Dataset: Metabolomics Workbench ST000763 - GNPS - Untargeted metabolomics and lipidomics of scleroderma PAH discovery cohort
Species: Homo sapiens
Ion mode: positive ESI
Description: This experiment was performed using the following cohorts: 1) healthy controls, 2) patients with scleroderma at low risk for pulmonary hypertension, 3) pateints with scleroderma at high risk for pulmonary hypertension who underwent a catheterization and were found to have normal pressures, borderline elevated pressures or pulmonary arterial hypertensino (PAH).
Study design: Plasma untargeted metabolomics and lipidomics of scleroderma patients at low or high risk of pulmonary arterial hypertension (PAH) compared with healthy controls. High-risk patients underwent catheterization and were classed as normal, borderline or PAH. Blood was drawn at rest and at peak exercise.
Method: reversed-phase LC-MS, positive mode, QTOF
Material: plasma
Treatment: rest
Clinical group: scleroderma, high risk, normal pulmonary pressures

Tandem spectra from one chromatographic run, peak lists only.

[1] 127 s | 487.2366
149.0359, 1% / 151.0534, 3% / 197.0124, 2% / 217.0975, 9% / 235.1098, 20% / 281.0690, 17% / 427.2499, 1% / 434.3769, 1% / 444.2647, 1% / 487.2364, 100%

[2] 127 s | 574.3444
88.1134, 14% / 100.1125, 2% / 119.0885, 3% / 133.0660, 2% / 184.0767, 3% / 235.1090, 2% / 257.1120, 1% / 281.0694, 1% / 327.1791, 1% / 395.1779, 3% / 415.2272, 1% / 421.2098, 3% / 423.2073, 3% / 454.1877, 3% / 487.2315, 11% / 514.1002, 1% / 514.3204, 2% / 533.1677, 8% / 539.2822, 3% / 542.3629, 1% / 557.2581, 1% / 557.2902, 10% / 572.5059, 2% / 574.3439, 100%

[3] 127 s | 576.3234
88.1138, 23% / 119.0862, 18% / 133.0655, 4% / 235.1482, 2% / 263.1268, 8% / 307.1192, 2% / 397.2003, 8% / 411.1800, 4% / 531.2726, 48% / 576.3242, 100%

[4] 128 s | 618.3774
88.1141, 67% / 531.2738, 5% / 559.1704, 2% / 616.4062, 2% / 618.3768, 100%

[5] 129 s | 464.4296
88.1135, 80% / 98.9848, 2% / 155.0064, 4% / 171.1378, 55% / 292.2990, 58% / 310.3102, 41% / 383.3304, 4% / 390.2614, 4% / 393.3145, 4% / 401.3293, 3% / 411.3358, 3% / 429.3209, 4% / 429.3421, 6% / 446.3014, 40% / 447.3478, 11% / 464.4342, 100%

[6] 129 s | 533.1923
119.0859, 12% / 120.0891, 7% / 161.0968, 9% / 175.1127, 5% / 231.1743, 28% / 382.1837, 100% / 533.1901, 72%

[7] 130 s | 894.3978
521.1371, 6% / 594.1655, 13% / 638.1556, 85% / 656.1674, 10% / 894.3936, 100%

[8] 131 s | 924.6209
195.1216, 27% / 377.3242, 53% / 394.3499, 100% / 531.2675, 4% / 864.5789, 3% / 924.6124, 17%

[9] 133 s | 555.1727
404.1662, 20% / 555.1742, 100%

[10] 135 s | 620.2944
88.1136, 45% / 89.1169, 6% / 184.0704, 8% / 256.2996, 2% / 479.3678, 2% / 479.3875, 2% / 525.2348, 2% / 533.2841, 3% / 540.4525, 2% / 559.4294, 3% / 560.1605, 5% / 560.3593, 2% / 560.3854, 3% / 560.4140, 2% / 560.4504, 3% / 561.1782, 3% / 579.1584, 2% / 602.3738, 2% / 602.4860, 4% / 603.3170, 2% / 620.2942, 100%

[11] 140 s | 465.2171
119.0860, 5% / 197.0746, 8% / 220.1248, 38% / 222.1454, 3% / 223.1488, 19% / 225.0618, 8% / 234.1458, 4% / 235.1482, 80% / 237.1656, 13% / 251.1480, 5% / 281.1033, 11% / 299.1212, 3% / 313.1303, 3% / 331.1466, 100% / 345.2086, 5% / 361.2042, 9% / 403.2297, 4% / 405.1948, 4% / 430.3445, 8% / 465.2230, 42%

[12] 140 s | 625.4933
104.1075, 9% / 184.0728, 6% / 256.2616, 6% / 343.2046, 5% / 459.2144, 5% / 503.2325, 3% / 506.2983, 6% / 506.3623, 10% / 524.3719, 100% / 563.3156, 4% / 563.3311, 5% / 565.4423, 4% / 625.4996, 27%

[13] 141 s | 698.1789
521.1376, 12% / 594.1668, 19% / 638.1561, 100% / 656.1656, 9% / 698.1779, 55%

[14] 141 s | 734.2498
546.3502, 4% / 594.1666, 4% / 616.1732, 100% / 638.1581, 20% / 674.2314, 22% / 734.2470, 10%

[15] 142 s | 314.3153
59.0632, 100% / 149.0221, 3% / 256.2620, 19% / 297.2050, 4% / 314.3148, 43%

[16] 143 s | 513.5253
256.2629, 54% / 257.2666, 100% / 258.2703, 58% / 513.5229, 27%

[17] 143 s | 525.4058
86.0975, 4% / 104.1077, 22% / 105.1108, 6% / 124.9995, 5% / 184.0727, 100% / 185.0762, 30% / 342.3075, 6% / 507.3622, 64%

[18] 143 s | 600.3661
88.1140, 53% / 89.0628, 11% / 133.0871, 46% / 175.0941, 7% / 177.1124, 31% / 184.0719, 45% / 242.2878, 25% / 256.2603, 9% / 267.2354, 12% / 318.1820, 15% / 319.2014, 10% / 344.3680, 11% / 345.2709, 13% / 345.3444, 8% / 415.2596, 100% / 480.2035, 12% / 506.2958, 13% / 522.5397, 9% / 538.5058, 13% / 582.4014, 14% / 582.4501, 24% / 582.4995, 10%

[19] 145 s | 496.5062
89.0609, 14% / 133.0860, 24% / 177.1116, 14% / 195.1218, 3% / 239.1475, 5% / 283.1744, 100% / 479.3929, 33% / 496.5051, 10%

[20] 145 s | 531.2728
119.0853, 40% / 133.0654, 9% / 235.1492, 4% / 237.1574, 1% / 242.2861, 2% / 243.1019, 2% / 243.2862, 1% / 263.1277, 5% / 279.1249, 3% / 307.1181, 5% / 380.1917, 2% / 397.1989, 9% / 397.3150, 1% / 411.1797, 7% / 471.2379, 2% / 471.3154, 2% / 472.3054, 13% / 531.2722, 100%

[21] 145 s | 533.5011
119.0850, 5% / 237.1615, 3% / 242.2834, 3% / 256.3005, 19% / 278.2456, 100% / 382.1828, 4% / 533.5007, 34%

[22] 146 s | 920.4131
521.1382, 4% / 594.1673, 10% / 638.1568, 74% / 656.1682, 8% / 920.4123, 100%

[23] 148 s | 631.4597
100.1127, 2% / 101.1106, 1% / 119.0872, 3% / 120.0888, 1% / 242.2865, 1% / 263.1323, 1% / 327.2281, 32% / 398.2101, 2% / 487.2728, 1% / 531.2750, 2% / 532.2775, 17% / 546.3534, 5% / 571.1682, 2% / 571.3497, 1% / 614.1755, 9% / 631.4590, 100%

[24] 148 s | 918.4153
519.1437, 4% / 592.1731, 6% / 616.1730, 8% / 617.1768, 14% / 636.1631, 64% / 654.1768, 5% / 858.4518, 2% / 918.4167, 100%

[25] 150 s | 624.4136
59.0624, 21% / 184.0707, 1% / 242.2842, 11% / 256.2897, 1% / 277.2225, 1% / 296.9414, 2% / 564.3382, 1% / 570.1738, 5% / 589.4617, 2% / 589.4908, 1% / 606.4068, 6% / 607.2308, 1% / 607.3595, 2% / 607.4466, 8% / 624.4103, 100%

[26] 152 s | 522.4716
88.1138, 36% / 184.0699, 1% / 242.2821, 4% / 437.1906, 2% / 504.4078, 2% / 504.4180, 3% / 505.2464, 5% / 505.4179, 5% / 522.4756, 100%

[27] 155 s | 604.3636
74.0987, 11% / 119.0854, 3% / 133.0645, 1% / 241.1431, 1% / 242.2837, 1% / 242.2967, 1% / 243.1109, 2% / 307.1140, 1% / 321.2112, 1% / 322.2048, 1% / 364.2588, 1% / 397.1977, 3% / 463.3597, 1% / 531.2722, 11% / 546.3467, 2% / 546.3741, 1% / 604.3549, 100%

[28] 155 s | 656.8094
525.1801, 7% / 526.1893, 4% / 527.1860, 8% / 581.2413, 25% / 582.2422, 8% / 583.2473, 37% / 616.1791, 6% / 637.3036, 69% / 638.3102, 4% / 639.3093, 100% / 640.3148, 8% / 654.3274, 10% / 656.8092, 24%

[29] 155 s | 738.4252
100.1134, 1% / 102.1288, 29% / 581.2444, 5% / 637.3032, 14% / 738.4190, 100%

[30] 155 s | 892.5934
256.2604, 8% / 256.2994, 100% / 581.2396, 15% / 637.3030, 55%

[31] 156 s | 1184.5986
397.1999, 6% / 531.2720, 100% / 548.2993, 13% / 637.2990, 6% / 1184.5946, 48%

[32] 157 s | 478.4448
88.1141, 69% / 478.4478, 100%

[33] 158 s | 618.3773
88.1138, 35% / 119.0860, 2% / 397.2072, 1% / 531.2753, 7% / 559.1685, 7% / 618.3769, 100%

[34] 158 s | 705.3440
69.0483, 12% / 163.1104, 1% / 184.0725, 2% / 219.1694, 1% / 219.1796, 1% / 616.1825, 2% / 617.1565, 1% / 617.1786, 4% / 618.1959, 2% / 644.3195, 6% / 645.3215, 29% / 659.2950, 3% / 663.3152, 3% / 670.4117, 1% / 705.3453, 100%

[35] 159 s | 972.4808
581.2425, 13% / 637.3043, 100% / 654.3312, 29% / 972.4778, 31%

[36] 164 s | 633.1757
102.1288, 16% / 103.0872, 5% / 103.1326, 3% / 498.1490, 8% / 534.2804, 3% / 557.1628, 5% / 571.1783, 11% / 615.1638, 4% / 616.1761, 100% / 633.1779, 35%

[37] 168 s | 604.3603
74.0997, 15% / 88.1170, 1% / 184.0740, 2% / 197.1273, 1% / 214.1533, 2% / 242.2813, 2% / 263.1302, 6% / 323.2832, 4% / 324.2964, 2% / 397.2057, 3% / 519.4033, 3% / 531.2718, 22% / 544.3694, 2% / 586.5068, 2% / 604.3586, 100%

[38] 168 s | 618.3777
88.1135, 41% / 531.2734, 5% / 559.1699, 8% / 618.3763, 100%

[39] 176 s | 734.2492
594.1678, 6% / 616.1761, 100% / 617.1731, 3% / 638.1591, 25% / 674.2303, 19% / 734.2448, 11%

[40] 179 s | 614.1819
245.2246, 2% / 263.2376, 3% / 281.2486, 11% / 299.2586, 4% / 317.2692, 9% / 553.2442, 1% / 554.2599, 2% / 555.1679, 11% / 561.4883, 2% / 579.4976, 4% / 597.5105, 5% / 614.1808, 100%

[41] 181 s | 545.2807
165.0302, 3% / 183.0410, 14% / 229.0017, 31% / 379.1054, 10% / 435.1682, 100% / 545.2784, 46%

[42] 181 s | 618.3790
88.0770, 2% / 88.1136, 41% / 500.1574, 3% / 531.2762, 6% / 545.1578, 2% / 558.1734, 2% / 559.1677, 20% / 618.3749, 100%

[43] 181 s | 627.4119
219.1739, 100% / 616.1696, 4% / 627.4097, 76%

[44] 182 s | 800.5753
119.0861, 5% / 133.0595, 1% / 256.3011, 25% / 270.3162, 43% / 382.4496, 11% / 383.4391, 2% / 397.2035, 8% / 411.1799, 4% / 523.4320, 1% / 531.2686, 44% / 616.1702, 6% / 617.1647, 3% / 636.2421, 4% / 655.4184, 3% / 800.5773, 100%

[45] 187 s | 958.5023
614.1818, 19% / 616.1755, 100% / 674.2248, 38% / 958.5012, 22%

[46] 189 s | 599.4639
219.1738, 32% / 220.1777, 46% / 221.1810, 17% / 582.3818, 6% / 599.4609, 100%

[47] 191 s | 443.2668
309.2109, 20% / 323.2268, 100% / 383.2471, 21%

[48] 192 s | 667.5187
309.2102, 19% / 323.2264, 28% / 341.2353, 1% / 383.2494, 4% / 607.4933, 28% / 625.5093, 1% / 667.5182, 100%

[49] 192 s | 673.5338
329.2425, 100% / 367.2812, 18% / 389.2685, 5% / 613.5025, 7% / 673.5350, 69%

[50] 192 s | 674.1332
329.2424, 8% / 330.2497, 6% / 521.1415, 4% / 594.1687, 5% / 614.1796, 100% / 616.1738, 28% / 638.1571, 14% / 674.1345, 24%

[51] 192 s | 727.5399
309.2091, 11% / 323.2254, 19% / 383.2500, 8% / 443.2664, 17% / 607.4941, 28% / 667.5184, 100% / 727.5418, 11%
